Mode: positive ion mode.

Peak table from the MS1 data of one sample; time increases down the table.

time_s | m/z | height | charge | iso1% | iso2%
696 | 802.431 | 1.9e1 | 2 | 100 | -
696 | 1152.512 | 1.8e1 | - | - | -
696 | 1084.524 | 1.7e1 | - | - | -
697 | 243.208 | 8.4e1 | - | - | -
697 | 635.192 | 6.7e1 | - | - | -
697 | 596.300 | 3.9e1 | - | - | -
697 | 601.272 | 2.5e1 | - | - | -
697 | 1147.497 | 4.3e1 | - | - | -
697 | 286.118 | 3.8e1 | - | - | -
697 | 1082.522 | 3.4e1 | - | - | -
697 | 309.024 | 2.6e1 | - | - | -
697 | 554.273 | 2.5e1 | - | - | -
697 | 431.186 | 2.1e1 | - | - | -
698 | 542.267 | 8.1e1 | 2 | 67 | -
698 | 800.423 | 6.8e1 | 2 | 75 | -
698 | 355.273 | 6.8e1 | - | - | -
698 | 571.234 | 6.3e1 | - | - | -
698 | 158.961 | 4.8e1 | - | - | -
698 | 1149.498 | 4.1e1 | - | - | -
698 | 1083.548 | 3.7e1 | - | - | -
698 | 1150.525 | 3.2e1 | - | - | -
698 | 130.965 | 1.7e1 | - | - | -
699 | 633.190 | 4.7e1 | - | - | -
699 | 406.178 | 3.5e1 | - | - | -
699 | 269.165 | 2.2e1 | - | - | -
699 | 269.174 | 2.9e1 | - | - | -
699 | 115.966 | 2.0e1 | - | - | -
700 | 113.965 | 4.4e1 | - | - | -
700 | 311.022 | 2.4e1 | - | - | -
700 | 143.960 | 2.1e1 | - | - | -
702 | 338.273 | 6.7e1 | - | - | -
702 | 128.955 | 2.3e1 | - | - | -
704 | 619.270 | 4.8e1 | - | - | -
704 | 139.989 | 3.6e1 | - | - | -
704 | 478.291 | 2.7e1 | - | - | -
705 | 111.520 | 2.5e1 | - | - | -
705 | 115.968 | 2.1e1 | - | - | -
705 | 524.276 | 1.9e1 | - | - | -
707 | 1103.803 | 3.2e1 | - | - | -
707 | 184.986 | 2.8e1 | - | - | -
707 | 140.997 | 2.0e1 | - | - | -
707 | 113.965 | 4.3e1 | - | - | -
708 | 100.509 | 3.3e1 | - | - | -
708 | 478.297 | 4.1e1 | - | - | -
708 | 1102.809 | 2.9e1 | - | - | -
708 | 158.001 | 1.9e1 | - | - | -
709 | 100.506 | 3.4e1 | - | - | -
709 | 1114.794 | 1.8e1 | - | - | -
710 | 141.961 | 4.5e1 | - | - | -
710 | 313.273 | 1.7e1 | - | - | -
710 | 115.964 | 2.4e1 | - | - | -
711 | 139.986 | 3.8e1 | - | - | -
712 | 497.334 | 8.2e1 | - | - | -
713 | 337.267 | 2.4e1 | - | - | -
713 | 508.274 | 2.3e1 | - | - | -
713 | 113.014 | 2.0e1 | - | - | -
713 | 184.986 | 3.2e1 | - | - | -
713 | 130.966 | 1.6e1 | - | - | -
714 | 143.958 | 2.2e1 | - | - | -
714 | 261.222 | 4.4e1 | - | - | -
715 | 529.246 | 3.6e1 | - | - | -
715 | 561.169 | 1.9e1 | - | - | -
715 | 243.216 | 1.8e1 | - | - | -
716 | 261.217 | 5.6e1 | - | - | -
716 | 143.963 | 2.8e1 | - | - | -
716 | 660.484 | 2.5e1 | - | - | -
717 | 415.222 | 7.9e1 | - | - | -
717 | 865.459 | 3.1e1 | - | - | -
717 | 261.221 | 5.4e1 | - | - | -
717 | 529.239 | 3.2e1 | - | - | -
717 | 489.141 | 2.3e1 | - | - | -
718 | 616.448 | 5.4e1 | - | - | -
718 | 455.215 | 3.4e1 | - | - | -
719 | 112.515 | 2.4e1 | - | - | -
719 | 154.988 | 1.6e1 | - | - | -
719 | 113.967 | 3.8e1 | - | - | -
719 | 577.383 | 3.0e1 | - | - | -
719 | 438.372 | 2.8e1 | - | - | -
719 | 586.447 | 1.9e1 | - | - | -
719 | 157.999 | 1.6e1 | - | - | -
720 | 572.429 | 7.6e1 | 1 | 48 | -
720 | 533.361 | 5.4e1 | - | - | -
720 | 556.426 | 3.2e1 | - | - | -
720 | 128.953 | 2.0e1 | - | - | -
720 | 555.411 | 1.9e1 | - | - | -
720 | 600.446 | 1.6e1 | - | - | -
720 | 498.394 | 6.8e1 | - | - | -
720 | 677.356 | 2.5e1 | - | - | -
720 | 534.357 | 1.8e1 | - | - | -
721 | 141.962 | 4.2e1 | - | - | -
721 | 322.295 | 3.4e1 | - | - | -
721 | 511.376 | 3.4e1 | - | - | -
721 | 143.960 | 3.1e1 | - | - | -
721 | 489.325 | 8.2e1 | - | - | -
721 | 512.399 | 6.7e1 | - | - | -
722 | 139.989 | 4.5e1 | - | - | -
722 | 455.381 | 2.9e1 | - | - | -
723 | 397.339 | 4.3e1 | - | - | -
723 | 482.394 | 2.1e1 | - | - | -
723 | 467.352 | 6.9e1 | - | - | -
723 | 111.520 | 3.2e1 | - | - | -
723 | 331.278 | 2.4e1 | - | - | -
723 | 426.369 | 1.7e1 | - | - | -
724 | 184.984 | 3.5e1 | - | - | -
724 | 261.221 | 2.2e1 | - | - | -
724 | 513.406 | 1.9e1 | - | - | -
724 | 460.336 | 1.7e1 | - | - | -
724 | 505.317 | 1.6e1 | - | - | -
724 | 381.338 | 6.3e1 | - | - | -
724 | 469.391 | 3.7e1 | - | - | -
725 | 313.237 | 8.4e1 | - | - | -
725 | 110.017 | 3.1e1 | - | - | -
725 | 115.965 | 1.9e1 | - | - | -
725 | 416.307 | 1.7e1 | - | - | -
726 | 322.301 | 2.8e1 | - | - | -
726 | 140.994 | 1.9e1 | - | - | -
726 | 158.963 | 5.2e1 | - | - | -
727 | 128.950 | 2.1e1 | - | - | -
727 | 158.002 | 1.8e1 | - | - | -
727 | 367.322 | 2.7e1 | - | - | -
728 | 393.319 | 3.3e1 | - | - | -
728 | 415.294 | 6.6e1 | - | - | -
729 | 113.963 | 3.4e1 | - | - | -
729 | 113.015 | 2.1e1 | - | - | -
729 | 394.345 | 4.9e1 | - | - | -
730 | 580.287 | 5.2e1 | - | - | -
731 | 186.971 | 2.7e1 | - | - | -
731 | 597.287 | 8.2e1 | 1 | 42 | -
731 | 141.960 | 4.4e1 | - | - | -
731 | 595.239 | 2.6e1 | - | - | -
731 | 576.404 | 2.5e1 | - | - | -
732 | 519.312 | 2.0e1 | - | - | -
732 | 298.146 | 1.9e1 | - | - | -
732 | 561.261 | 1.6e1 | - | - | -
732 | 480.297 | 5.6e1 | 1 | 34 | -
732 | 518.317 | 5.2e1 | - | - | -
732 | 598.275 | 5.0e1 | - | - | -
732 | 619.268 | 2.2e1 | - | - | -
732 | 275.626 | 2.0e1 | - | - | -
732 | 112.519 | 2.0e1 | - | - | -
732 | 314.027 | 1.7e1 | - | - | -
733 | 305.268 | 2.7e1 | - | - | -
733 | 297.140 | 2.9e1 | - | - | -
733 | 493.300 | 2.8e1 | - | - | -
734 | 143.958 | 2.9e1 | - | - | -
734 | 371.280 | 5.4e1 | - | - | -
734 | 394.354 | 4.5e1 | - | - | -
734 | 140.995 | 2.4e1 | - | - | -
734 | 112.515 | 2.3e1 | - | - | -
734 | 115.965 | 2.2e1 | - | - | -
735 | 488.355 | 3.3e1 | - | - | -
736 | 433.233 | 7.6e1 | - | - | -
736 | 444.325 | 1.7e1 | - | - | -
736 | 415.221 | 7.5e1 | - | - | -
736 | 113.965 | 4.3e1 | - | - | -
736 | 184.988 | 3.2e1 | - | - | -
736 | 295.221 | 2.6e1 | - | - | -
738 | 110.018 | 3.3e1 | - | - | -
738 | 128.948 | 1.6e1 | - | - | -
738 | 261.221 | 2.9e1 | - | - | -
738 | 158.000 | 1.7e1 | - | - | -
739 | 139.986 | 4.8e1 | - | - | -
739 | 335.260 | 7.8e1 | - | - | -
739 | 100.508 | 4.0e1 | - | - | -
740 | 139.988 | 4.6e1 | - | - | -
741 | 112.518 | 2.1e1 | - | - | -
741 | 380.331 | 1.8e1 | - | - | -
742 | 143.959 | 3.7e1 | - | - | -
742 | 327.252 | 1.6e1 | - | - | -
744 | 115.962 | 1.8e1 | - | - | -
745 | 184.985 | 3.4e1 | - | - | -
745 | 140.995 | 3.0e1 | - | - | -
745 | 112.516 | 2.2e1 | - | - | -
746 | 335.261 | 8.0e1 | - | - | -
746 | 115.966 | 2.6e1 | - | - | -
746 | 335.256 | 8.5e1 | - | - | -
748 | 158.003 | 3.1e1 | - | - | -
750 | 141.964 | 4.5e1 | - | - | -
750 | 524.352 | 5.8e1 | - | - | -
752 | 139.990 | 5.8e1 | - | - | -
752 | 337.271 | 2.7e1 | - | - | -
752 | 561.389 | 1.7e1 | - | - | -
752 | 113.962 | 3.0e1 | - | - | -
753 | 182.966 | 2.9e1 | - | - | -
754 | 112.516 | 2.5e1 | - | - | -
754 | 433.231 | 2.2e1 | - | - | -
755 | 184.986 | 4.3e1 | - | - | -
755 | 517.366 | 3.0e1 | - | - | -
755 | 415.220 | 1.8e1 | - | - | -
755 | 512.404 | 5.0e1 | - | - | -
756 | 113.016 | 2.4e1 | - | - | -
757 | 149.023 | 3.8e1 | - | - | -
758 | 141.957 | 3.7e1 | - | - | -
758 | 101.072 | 1.8e1 | - | - | -
759 | 158.961 | 4.3e1 | - | - | -
760 | 145.950 | 1.8e1 | - | - | -
760 | 165.986 | 1.6e1 | - | - | -
760 | 113.962 | 3.6e1 | - | - | -
760 | 513.421 | 1.7e1 | - | - | -
761 | 139.987 | 6.3e1 | - | - | -
